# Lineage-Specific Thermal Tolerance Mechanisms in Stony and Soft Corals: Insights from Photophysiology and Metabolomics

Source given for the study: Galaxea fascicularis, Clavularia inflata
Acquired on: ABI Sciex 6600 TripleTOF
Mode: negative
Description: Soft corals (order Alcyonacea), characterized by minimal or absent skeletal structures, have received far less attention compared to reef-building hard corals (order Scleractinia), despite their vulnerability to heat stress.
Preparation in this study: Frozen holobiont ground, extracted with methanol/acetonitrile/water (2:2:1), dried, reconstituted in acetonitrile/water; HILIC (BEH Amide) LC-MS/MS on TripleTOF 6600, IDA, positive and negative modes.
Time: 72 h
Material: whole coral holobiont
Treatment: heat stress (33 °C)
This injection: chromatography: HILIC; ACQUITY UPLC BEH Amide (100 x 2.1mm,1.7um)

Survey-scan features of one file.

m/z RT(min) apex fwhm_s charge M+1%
679.386 1.40 7.4e5 6 - -
94.013 1.40 7.4e5 34 - -
122.000 1.41 5.9e6 51 - -
94.005 1.41 1.6e6 50 - -
595.382 1.41 9.1e5 11 - -
880.619 1.41 8.7e5 27 - -
295.191 1.41 8.4e5 13 - -
138.031 1.41 6.7e5 38 - -
525.238 1.42 4.9e6 8 1 30
271.207 1.42 3.9e6 6 1 20
152.010 1.42 7.7e5 11 - -
85.008 1.42 7.2e5 7 - -
175.026 1.42 5.6e5 13 - -
90.010 1.43 8.6e6 84 - -
863.490 1.43 2.3e6 13 1 47
183.042 1.43 9.4e5 39 - -
149.977 1.43 7.6e5 14 - -
530.370 1.43 6.1e5 6 - -
532.386 1.44 6.3e6 11 1 29
786.530 1.44 4.4e6 7 1 47
93.021 1.44 2.5e6 88 - -
177.092 1.44 1.7e6 7 - -
570.489 1.44 1.3e6 7 - -
284.195 1.44 8.8e5 16 - -
129.989 1.44 7.9e5 17 - -
186.078 1.44 6.4e5 6 - -
173.083 1.44 6.0e5 11 - -
266.053 1.44 6.0e5 5 - -
287.165 1.45 3.1e6 7 - -
243.197 1.45 1.8e6 7 - -
110.025 1.45 1.2e6 31 - -
83.395 1.45 1.1e6 7 - -
840.498 1.45 1.0e6 16 - -
927.510 1.45 1.0e6 23 1 61
1018.536 1.45 9.4e5 17 - -
881.508 1.45 8.1e5 17 - -
151.113 1.45 7.6e5 5 - -
262.047 1.45 6.3e5 8 - -
289.181 1.47 4.5e6 20 1 19
813.548 1.47 3.7e6 7 1 54
115.076 1.47 2.9e6 6 - -
849.584 1.47 2.1e6 4 1 51
645.433 1.47 2.0e6 12 1 43
835.565 1.47 1.3e6 5 - -
145.016 1.47 1.3e6 57 - -
841.509 1.47 9.7e5 15 - -
993.523 1.47 7.2e5 13 - -
378.265 1.48 1.2e6 7 - -
748.535 1.48 1.1e6 7 - -
269.191 1.48 1.1e6 18 - -
263.165 1.48 8.7e5 5 - -
930.531 1.48 7.6e5 25 - -
531.391 1.48 6.9e5 3 - -
357.101 1.48 6.1e5 15 - -
355.190 1.48 5.7e5 5 - -
283.192 1.49 4.1e6 17 - -
799.533 1.49 2.0e6 7 1 55
772.512 1.49 1.9e6 7 1 55
519.374 1.49 6.5e5 13 - -
210.078 1.49 6.4e5 4 - -
281.176 1.50 5.0e6 12 1 16
375.290 1.50 3.2e6 5 1 29
411.312 1.50 2.7e6 5 1 23
261.186 1.50 1.7e6 11 - -
125.097 1.50 1.2e6 15 - -
85.001 1.50 7.3e5 30 - -
238.073 1.50 6.3e5 4 - -
77.014 1.50 5.8e5 8 - -
112.004 1.50 5.0e5 11 - -
124.004 1.51 1.0e6 26 - -
121.041 1.51 6.5e5 24 - -
98.025 1.52 6.0e6 20 - -
518.370 1.52 2.2e6 13 - -
211.134 1.52 1.9e6 10 - -
722.521 1.52 1.6e6 7 1 50
285.207 1.52 1.5e6 11 - -
148.015 1.52 9.5e5 38 - -
148.052 1.52 5.4e5 23 - -
112.986 1.52 5.2e5 19 - -
171.103 1.53 8.7e6 15 1 12
169.087 1.53 3.7e6 15 - -
447.134 1.53 1.5e6 11 - -
253.108 1.53 1.1e6 22 - -
878.601 1.53 9.9e5 5 - -
243.175 1.53 7.7e5 25 - -
892.620 1.53 7.3e5 5 - -
195.067 1.53 6.6e5 9 - -
152.035 1.53 5.8e5 6 - -
198.078 1.53 5.8e5 19 - -
221.118 1.53 5.4e5 3 - -
131.036 1.54 4.4e6 118 - -
857.604 1.54 2.6e6 24 - -
906.634 1.54 2.4e6 5 1 59
503.359 1.54 1.9e6 7 - -
708.507 1.54 1.6e6 7 1 67
838.526 1.54 1.2e6 6 - -
894.642 1.54 1.1e6 13 - -
779.582 1.54 7.9e5 24 - -
289.166 1.54 7.8e5 4 - -
991.514 1.54 7.6e5 19 - -
